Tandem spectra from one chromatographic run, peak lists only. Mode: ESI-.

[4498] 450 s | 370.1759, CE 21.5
370.1766|100 99.9243|47 70.0909|6 116.9272|3 70.0865|3

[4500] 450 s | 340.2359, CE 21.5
340.2362|100 146.9220|14 192.9277|9 206.8739|7 226.9625|3 249.8272|3 222.8407|3 90.9316|3

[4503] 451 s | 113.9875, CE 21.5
68.9942|100 69.9976|87 97.9298|31 113.9875|17

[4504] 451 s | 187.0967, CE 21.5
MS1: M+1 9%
187.0967|100 125.0957|49 158.8920|8 159.8928|7 143.8979|5 142.8965|4 113.9246|3 143.1067|3 169.0864|3 59.0122|3 126.0993|2

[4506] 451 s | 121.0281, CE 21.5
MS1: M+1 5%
121.0281|100 94.0284|4 76.9498|2

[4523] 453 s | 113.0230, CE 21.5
68.9942|100

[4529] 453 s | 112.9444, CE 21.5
68.9942|100

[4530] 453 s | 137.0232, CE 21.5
137.0236|100 93.0331|82 108.0200|31

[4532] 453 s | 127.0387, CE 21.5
83.0485|100 127.0387|59 50.0281|37

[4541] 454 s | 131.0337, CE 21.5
113.9248|100 99.9241|34 87.0435|29 131.0338|15 85.0643|14 98.9371|5 116.8578|5

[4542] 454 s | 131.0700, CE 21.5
113.9249|100 99.9243|46 87.0438|32 131.0700|21 85.0640|11 98.9376|9 85.0336|5 114.9720|5 123.9232|4

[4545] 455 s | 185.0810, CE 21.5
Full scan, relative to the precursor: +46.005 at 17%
141.0908|100 185.0806|65 156.8939|62 140.8987|35 125.0958|20 123.0802|16 139.8879|8 140.8663|8 138.8894|7 99.9247|6 94.0246|6

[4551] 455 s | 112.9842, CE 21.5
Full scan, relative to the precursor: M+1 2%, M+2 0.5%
68.9942|100 112.9842|10

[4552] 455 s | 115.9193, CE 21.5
115.9193|100 99.9243|11

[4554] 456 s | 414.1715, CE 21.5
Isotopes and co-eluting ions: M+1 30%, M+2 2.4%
369.1736|100 99.9243|61 144.9222|49 115.9193|36 100.9320|14

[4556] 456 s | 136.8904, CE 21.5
136.8905|100 93.0331|8 108.0203|2 130.1358|2 71.8870|1 114.9078|1

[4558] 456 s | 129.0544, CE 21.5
85.0279|100 99.9243|86 129.0543|53 84.9374|25

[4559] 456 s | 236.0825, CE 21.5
178.0397|100 176.0245|76 103.9189|53 145.9293|47 190.9276|32 174.0084|31 91.9299|26 87.9235|25 236.0854|18 234.0314|14 145.9400|13

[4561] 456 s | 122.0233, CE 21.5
122.0233|100 94.0284|37 71.0954|30

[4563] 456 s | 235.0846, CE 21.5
69.9560|100 145.0157|34 146.9586|24 90.9317|21 145.9296|13 103.9190|13 190.9282|10

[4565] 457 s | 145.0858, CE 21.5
115.9193|100 100.9321|72 116.9192|11 99.9243|9 101.9322|8 116.9270|5

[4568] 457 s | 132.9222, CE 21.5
115.9193|100 132.9221|19 100.9321|9

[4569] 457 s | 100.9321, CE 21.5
100.9321|100 70.9251|1 70.9208|1

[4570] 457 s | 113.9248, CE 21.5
113.9248|100 68.9942|36 69.9976|33 97.9299|12

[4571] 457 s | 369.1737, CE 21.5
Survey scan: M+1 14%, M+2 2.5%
369.1737|100 116.9271|6 325.1839|1 295.1812|1 99.9247|1 233.1659|1

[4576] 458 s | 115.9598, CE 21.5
99.9243|100 71.0616|11 100.9244|5 115.9595|5

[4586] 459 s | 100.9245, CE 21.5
100.9321|100 100.9246|30 99.9243|30 100.9638|1 100.8978|1

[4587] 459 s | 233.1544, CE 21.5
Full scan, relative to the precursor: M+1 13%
233.1541|100 159.0655|1 191.8446|1 188.9432|1

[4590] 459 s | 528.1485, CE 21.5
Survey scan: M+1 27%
99.9244|100 200.8579|81 199.8500|66 369.1735|53 258.9007|20 396.8515|14 368.0025|14 385.4258|13 469.0964|13 312.7114|11

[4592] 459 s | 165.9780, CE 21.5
165.9780|100 165.8362|9 166.0496|7 166.0121|3

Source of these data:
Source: Solanum lycopersicum
Acquired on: Thermo Q Exactive Plus Orbitrap
Study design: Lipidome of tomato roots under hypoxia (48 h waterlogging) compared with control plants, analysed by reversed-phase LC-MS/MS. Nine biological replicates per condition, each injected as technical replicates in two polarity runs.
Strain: Moneymaker
Treatment: hypoxia (48 h waterlogging)
Method: C30 reversed phase, negative mode
Material: roots
Extract: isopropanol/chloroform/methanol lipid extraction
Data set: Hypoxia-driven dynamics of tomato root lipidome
